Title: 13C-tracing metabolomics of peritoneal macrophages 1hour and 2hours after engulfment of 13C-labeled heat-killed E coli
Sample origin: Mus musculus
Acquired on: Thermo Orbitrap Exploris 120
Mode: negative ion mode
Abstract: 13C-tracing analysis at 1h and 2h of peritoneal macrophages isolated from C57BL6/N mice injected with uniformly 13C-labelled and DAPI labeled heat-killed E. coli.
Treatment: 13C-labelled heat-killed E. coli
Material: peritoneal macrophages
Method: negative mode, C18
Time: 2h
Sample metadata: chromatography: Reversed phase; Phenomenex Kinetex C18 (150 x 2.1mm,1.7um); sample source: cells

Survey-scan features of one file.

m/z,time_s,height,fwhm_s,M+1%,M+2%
280.150,112,8.4e4,1,-,-
457.203,112,8.4e4,10,-,-
573.292,112,8.3e4,1,-,-
265.093,112,7.8e4,6,-,-
362.040,112,6.9e4,4,-,-
253.093,112,3.9e5,8,9,-
155.071,112,1.4e5,8,-,-
655.238,112,1.3e5,2,-,-
225.150,112,8.9e4,10,-,-
419.247,112,8.1e4,8,-,-
68.807,112,7.7e4,1,-,-
339.164,112,7.6e4,4,-,-
475.214,112,6.5e4,3,-,-
361.062,112,6.0e4,3,-,-
308.993,112,5.7e4,7,-,-
349.203,112,5.6e4,2,-,-
359.102,112,5.4e4,5,-,-
109.016,112,5.1e4,3,-,-
201.113,112,1.8e5,2,-,-
361.150,112,1.7e5,2,-,-
347.171,112,1.7e5,3,-,-
238.098,112,1.6e5,7,-,-
129.056,112,1.4e5,14,-,-
118.927,112,1.2e5,6,-,-
515.214,112,1.1e5,1,-,-
144.045,112,1.1e5,3,-,-
487.255,112,1.1e5,2,-,-
375.276,112,8.4e4,2,-,-
163.076,112,7.3e4,3,-,-
277.145,112,6.7e4,1,-,-
245.176,112,6.5e4,4,-,-
182.989,113,2.7e5,4,-,-
295.086,113,2.5e5,9,-,-
337.018,113,1.6e5,6,-,-
399.919,113,1.3e5,8,-,-
346.049,113,1.2e5,7,-,-
209.103,113,1.0e5,8,-,-
320.190,113,1.0e5,2,-,-
167.837,113,7.0e4,9,-,-
353.179,113,6.9e4,2,-,-
